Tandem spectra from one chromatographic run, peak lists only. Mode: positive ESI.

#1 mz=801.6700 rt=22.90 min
184.088 100
185.063 18
186.057 3
782.777 15
783.829 9

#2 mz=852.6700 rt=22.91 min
125.000 4
184.074 100
185.077 21
186.078 7

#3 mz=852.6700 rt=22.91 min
184.073 100
185.044 19
186.074 5
668.729 2
669.799 3
792.725 18
793.735 23
809.715 5
822.487 3

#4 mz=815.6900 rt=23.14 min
184.075 100
185.045 28
186.054 9
797.783 27

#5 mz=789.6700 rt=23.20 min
184.070 100
185.038 17
186.059 2
770.757 16
771.756 6

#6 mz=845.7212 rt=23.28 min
184.124 23
521.182 9
530.229 16
531.152 14
607.499 7
630.779 29
631.775 17
683.809 6
754.523 5
786.721 8
806.882 6
809.796 5
810.850 7
816.129 52
816.805 32
827.776 26
836.553 100
837.251 52

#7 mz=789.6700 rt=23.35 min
184.081 100
185.059 18
186.048 5
770.716 13
771.744 11

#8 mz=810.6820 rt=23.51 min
125.000 3
146.982 18
184.073 100
185.077 4
262.252 5
263.257 3
264.269 4
278.284 4
283.263 4
626.584 68
627.588 72
750.578 28
751.581 33

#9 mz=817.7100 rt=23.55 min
184.035 100
185.034 28
186.043 11
757.650 2
758.712 2
774.638 5
788.681 5
798.916 3
799.817 17
817.714 32

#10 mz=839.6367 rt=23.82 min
146.982 8
162.956 100
184.074 35
215.129 3
283.264 3
311.294 3
600.610 4
618.620 4
655.622 6
656.565 8
656.661 2
715.602 3
779.611 3
780.568 59

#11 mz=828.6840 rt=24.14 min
184.054 100
768.726 8
769.689 4
798.536 12
799.502 16
810.846 5
811.616 3

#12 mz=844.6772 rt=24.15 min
184.030 100
185.057 5
186.061 3
528.083 5
529.008 2
632.737 8
633.617 8
634.582 3
785.813 3
814.465 6
815.630 8
816.848 3
825.796 4
826.802 6
835.099 15
835.810 8

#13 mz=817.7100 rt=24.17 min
184.111 100
185.039 25
186.059 8
798.847 5
799.779 25

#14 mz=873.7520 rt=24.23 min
184.012 18
558.968 12
590.319 19
635.512 41
689.987 33
690.650 37
711.729 12
813.957 29
814.865 29
815.835 16
837.791 46
838.791 26
843.866 12
844.866 15
855.038 35
855.911 100
856.707 36
865.167 14

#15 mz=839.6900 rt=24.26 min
146.982 7
654.617 8
655.620 32
656.624 75
779.613 29
780.616 100
839.691 25

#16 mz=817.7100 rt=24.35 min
184.092 100
185.081 24
186.059 9
799.852 27

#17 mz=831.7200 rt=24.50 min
184.067 100
185.052 29
186.081 9
771.625 2
812.885 5
813.837 33

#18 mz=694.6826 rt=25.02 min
309.298 47
310.335 4
385.460 7
395.397 4
422.491 3
437.277 3
563.355 3
618.536 4
634.478 9
635.433 6
636.593 14
649.534 3
658.721 6
659.464 9
676.669 100
677.589 33
685.457 4
686.092 12

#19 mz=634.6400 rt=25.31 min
252.269 11
253.273 12
254.276 4
264.269 77
265.272 100
266.277 28
282.280 18
283.283 24
284.286 6
368.389 10
369.393 3
615.627 2
616.639 19
634.646 5

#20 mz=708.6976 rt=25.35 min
311.226 5
409.331 5
411.348 16
437.407 5
451.442 5
463.460 5
523.446 7
632.707 33
647.511 5
648.540 12
649.322 10
650.659 97
662.520 5
663.565 20
672.676 5
673.551 10
690.659 100
691.643 41

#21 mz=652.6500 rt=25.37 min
133.086 8
266.285 2
268.300 6
280.300 8
282.316 4
283.264 5
284.296 5
286.273 3
297.279 24
298.311 18
302.308 2
311.294 26
316.320 5
354.374 7
368.389 2
616.641 6
634.650 100

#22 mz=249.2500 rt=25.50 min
118.151 27
132.135 100
189.227 3
190.962 2
203.149 2
231.192 15

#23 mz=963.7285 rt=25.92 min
291.215 21
347.314 16
655.598 100
945.855 23
946.916 2

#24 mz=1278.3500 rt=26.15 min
281.014 32
282.094 13
299.081 8
325.001 8
341.044 34
342.119 9
355.102 100
356.062 37
357.042 25
429.081 82
430.081 36
431.197 33
503.148 55
504.199 33
505.118 27
1245.342 9
1260.461 18
1261.314 29

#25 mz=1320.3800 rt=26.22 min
395.295 46
827.236 28
896.959 28
952.983 29
956.045 43
972.345 44
1063.881 40
1078.528 29
1182.766 31
1232.258 54
1235.071 82
1258.399 48
1260.453 92
1262.545 79
1283.907 49
1289.636 27
1302.141 100
1303.050 66

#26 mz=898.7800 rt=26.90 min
597.557 7
598.622 15
599.615 19
600.617 26
601.627 22
602.623 12
603.622 9
862.911 3
863.951 6
880.917 56
881.870 100

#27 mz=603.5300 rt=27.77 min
135.171 11
149.196 11
245.293 10
247.304 21
263.268 20
264.277 19
265.301 100
266.290 20
319.289 36
320.323 45
321.317 30
339.326 32
340.313 14
510.536 10
528.537 26
529.536 19
546.560 28
547.540 13

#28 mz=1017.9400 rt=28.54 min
243.226 3
259.273 2
369.394 100
493.533 9
565.569 7
647.708 27
649.682 61
661.759 2
729.742 4
737.816 4

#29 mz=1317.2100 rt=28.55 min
426.169 12
431.256 11
519.072 13
880.866 12
969.104 13
1036.252 9
1043.106 11
1186.045 24
1195.700 9
1212.870 10
1228.021 11
1257.309 9
1259.780 11
1268.054 16
1281.717 10
1298.866 100
1299.940 33
1307.943 27

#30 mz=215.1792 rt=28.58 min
83.065 4
105.059 30
107.066 19
109.139 10
119.076 64
121.137 40
123.166 4
131.167 9
133.064 84
135.176 21
145.092 63
147.166 11
149.188 6
159.103 100
173.136 57
187.169 81
196.981 3

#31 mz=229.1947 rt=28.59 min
119.138 42
121.115 49
123.111 11
131.135 4
133.124 60
135.156 55
147.155 100
149.155 15
159.161 68
169.130 4
173.187 92
187.191 50
201.192 60
211.198 4

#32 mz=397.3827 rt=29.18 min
135.090 21
147.195 18
149.145 16
161.147 23
175.181 16
189.184 22
203.189 23
215.199 15
229.212 14
243.218 39
257.225 30
261.285 23
285.254 14
287.269 20
299.254 14
301.351 14
315.315 24
397.389 100

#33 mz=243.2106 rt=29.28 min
81.077 10
95.062 17
107.089 15
109.090 9
119.154 6
121.095 34
133.066 26
135.109 68
147.094 82
149.134 26
159.089 14
161.121 100
163.103 6
173.092 24
175.106 5
187.127 53
201.160 25
215.199 29

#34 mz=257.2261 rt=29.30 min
81.077 7
95.094 9
107.114 9
109.120 9
121.081 25
123.164 6
133.131 10
135.091 46
147.100 49
149.130 35
161.131 76
163.177 8
173.135 10
175.154 100
187.141 14
201.171 47
215.160 14
229.154 13

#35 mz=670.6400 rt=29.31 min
283.298 20
284.311 12
300.244 8
303.371 17
311.350 22
312.387 13
370.311 35
371.326 25
425.248 8
532.531 11
583.419 8
610.410 9
611.377 13
627.516 9
634.729 14
635.598 11
652.591 100
653.493 54

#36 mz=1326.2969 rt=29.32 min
655.440 34
675.039 84
985.176 31
1031.206 44
1188.543 47
1212.272 67
1242.090 49
1250.187 34
1250.862 38
1264.161 38
1267.677 39
1280.112 40
1291.680 38
1297.275 56
1300.097 100
1309.236 42
1310.329 55
1318.491 57

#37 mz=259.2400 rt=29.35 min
95.092 16
107.098 8
109.120 16
111.149 3
119.107 13
121.152 11
133.087 32
135.114 16
147.162 76
149.155 26
161.133 27
162.188 3
163.152 26
177.169 23
189.173 40
203.179 100
231.202 14
241.141 6

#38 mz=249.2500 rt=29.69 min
118.131 30
132.126 100
221.247 2
231.124 12

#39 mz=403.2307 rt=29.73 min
283.259 100
284.231 30
329.098 21
343.197 4
361.184 3
384.249 4
385.301 13
386.194 4

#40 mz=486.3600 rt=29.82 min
106.049 67
135.954 68
141.897 68
153.023 63
168.937 64
183.070 68
220.924 61
226.239 66
283.263 82
302.817 77
311.293 91
343.133 100
350.932 73
354.197 84
355.864 82
357.032 66
401.276 94
426.295 71

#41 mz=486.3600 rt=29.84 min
255.246 7
296.050 6
311.338 8
398.658 16
399.291 100
401.229 15
412.365 6
423.034 8
426.125 30
427.204 9
428.302 14
444.278 8
450.406 10
451.279 13
467.392 8
468.338 59
469.309 82
477.815 6

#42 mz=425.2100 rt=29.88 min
123.076 8
223.152 7
239.107 7
267.214 11
281.267 8
295.249 16
311.152 8
323.266 7
337.275 16
343.213 7
365.184 100
367.190 23
379.315 7
383.303 9
389.363 12
406.447 18
407.303 73
408.316 23

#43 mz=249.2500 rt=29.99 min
118.129 29
132.162 100
189.105 2
231.148 10

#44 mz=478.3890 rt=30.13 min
361.162 3
365.174 4
391.249 4
393.033 6
415.327 4
417.355 6
418.246 11
419.194 14
420.234 7
421.219 7
435.301 4
442.428 5
443.269 8
459.530 10
460.374 32
461.284 46
469.452 4
478.385 100

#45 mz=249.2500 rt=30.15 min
118.111 27
132.160 100
203.132 2
231.155 11

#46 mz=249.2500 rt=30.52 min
118.094 26
132.113 100
189.046 2
231.149 10

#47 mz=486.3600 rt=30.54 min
104.994 84
219.753 77
261.274 77
300.254 100
315.180 70
337.979 93
343.229 85
366.676 82
375.458 66

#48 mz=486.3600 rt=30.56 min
351.286 4
370.440 4
397.448 4
399.220 100
401.137 17
404.159 4
423.215 4
425.008 5
426.253 19
427.257 5
428.305 9
443.905 5
450.291 6
451.368 13
467.677 6
468.361 62
469.273 57
477.689 7

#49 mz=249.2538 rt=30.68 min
118.136 29
132.136 100
189.189 2
203.227 2
207.136 2
231.130 12

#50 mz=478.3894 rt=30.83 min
337.288 4
391.343 6
393.130 12
415.216 4
417.352 8
418.275 15
419.205 11
420.133 7
421.191 10
433.336 6
434.349 6
435.278 6
442.191 5
443.228 12
460.441 44
461.296 44
469.557 9
478.386 100

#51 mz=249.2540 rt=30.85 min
118.117 26
132.120 100
231.178 11

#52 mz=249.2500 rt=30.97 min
118.155 27
132.119 100
189.183 3
231.139 12

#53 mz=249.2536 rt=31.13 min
118.097 28
132.104 100
189.140 2
203.161 2
231.203 11

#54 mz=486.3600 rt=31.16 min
110.130 71
142.937 59
173.825 79
223.134 70
231.158 72
251.130 72
254.307 80
256.050 63
283.263 100
310.070 82
343.134 76
362.843 72
399.419 69
426.299 87
478.965 68

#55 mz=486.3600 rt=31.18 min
267.287 5
311.268 5
337.106 5
398.336 6
399.268 100
401.157 16
412.282 7
426.180 23
426.992 6
428.170 18
429.175 5
441.454 9
442.338 9
451.265 11
467.430 10
468.378 75
469.337 66
478.262 5

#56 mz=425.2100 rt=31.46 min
123.073 1
237.100 1
251.051 1
281.180 1
295.155 2
309.174 1
323.055 1
337.195 2
343.079 1
351.202 1
365.148 11
367.230 2
379.403 1
383.404 1
389.274 1
407.278 7
408.375 3
425.215 100

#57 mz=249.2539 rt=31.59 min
118.160 29
132.130 100
189.108 2
207.096 2
231.174 13

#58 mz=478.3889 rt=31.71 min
365.196 9
391.267 11
393.240 16
394.212 8
415.193 13
417.495 15
418.259 34
419.282 35
420.125 15
421.140 22
435.323 16
436.289 9
442.457 17
443.304 27
459.537 24
460.371 79
461.284 100
469.490 15

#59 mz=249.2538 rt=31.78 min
118.095 30
132.082 100
189.184 2
203.121 2
207.134 2
231.121 10

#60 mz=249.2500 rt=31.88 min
118.116 28
132.121 100
203.241 2
231.235 10

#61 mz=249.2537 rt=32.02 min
118.100 30
132.123 100
231.107 11

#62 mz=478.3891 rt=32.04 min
339.282 9
347.155 12
365.253 13
379.197 11
391.379 13
393.133 21
415.358 9
417.378 10
418.235 31
419.236 31
420.264 20
421.193 22
435.238 16
442.197 14
443.342 23
459.410 20
460.367 85
461.267 100

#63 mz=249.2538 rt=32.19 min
118.101 30
132.092 100
203.108 2
231.113 11

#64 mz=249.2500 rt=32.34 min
118.113 28
132.113 100
231.161 11

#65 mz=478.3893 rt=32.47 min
365.367 4
393.111 8
394.155 5
417.364 5
418.242 13
419.237 13
420.250 8
421.218 11
433.377 4
434.174 4
435.233 4
437.268 5
442.343 4
443.307 12
459.435 7
460.358 43
461.270 49
478.396 100

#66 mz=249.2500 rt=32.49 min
118.141 27
132.155 100
189.207 2
191.203 2
207.155 2
231.159 12

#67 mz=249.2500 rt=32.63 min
118.117 24
132.117 100
189.090 2
203.221 3
231.130 11

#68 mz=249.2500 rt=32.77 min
118.126 28
132.134 100
191.085 2
207.140 2
231.223 12

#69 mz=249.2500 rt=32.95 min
118.116 28
132.132 100
207.160 2
231.167 12

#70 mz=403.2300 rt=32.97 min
283.271 100
284.309 30
329.148 37
343.252 5
345.142 4
361.300 5
384.381 6
385.324 19
386.214 5

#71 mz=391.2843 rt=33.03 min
71.029 16
113.136 35
114.132 16
149.028 100
150.019 46
167.123 21
168.052 8
261.161 7
262.191 18
279.196 35
280.156 81
332.177 11
333.183 5
334.087 5
356.297 5
373.366 5
374.279 30
375.190 23

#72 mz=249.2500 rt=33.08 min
118.112 28
132.097 100
189.103 2
203.152 3
231.130 15

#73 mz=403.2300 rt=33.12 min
255.183 3
273.148 3
283.289 100
284.302 33
329.150 41
343.180 4
345.106 4
357.392 2
361.296 4
367.338 3
384.344 6
385.288 21
386.327 5

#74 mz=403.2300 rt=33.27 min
273.056 3
283.275 100
284.250 30
315.186 2
329.099 39
343.061 7
345.190 4
357.406 2
359.082 3
361.278 5
367.293 4
384.323 6
385.285 22
386.256 5
403.236 69

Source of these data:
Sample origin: Homo sapiens
Acquired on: LTQ Velos ETD
Material: blood plasma
Method: LC-MS/MS lipidomics, positive mode
Title: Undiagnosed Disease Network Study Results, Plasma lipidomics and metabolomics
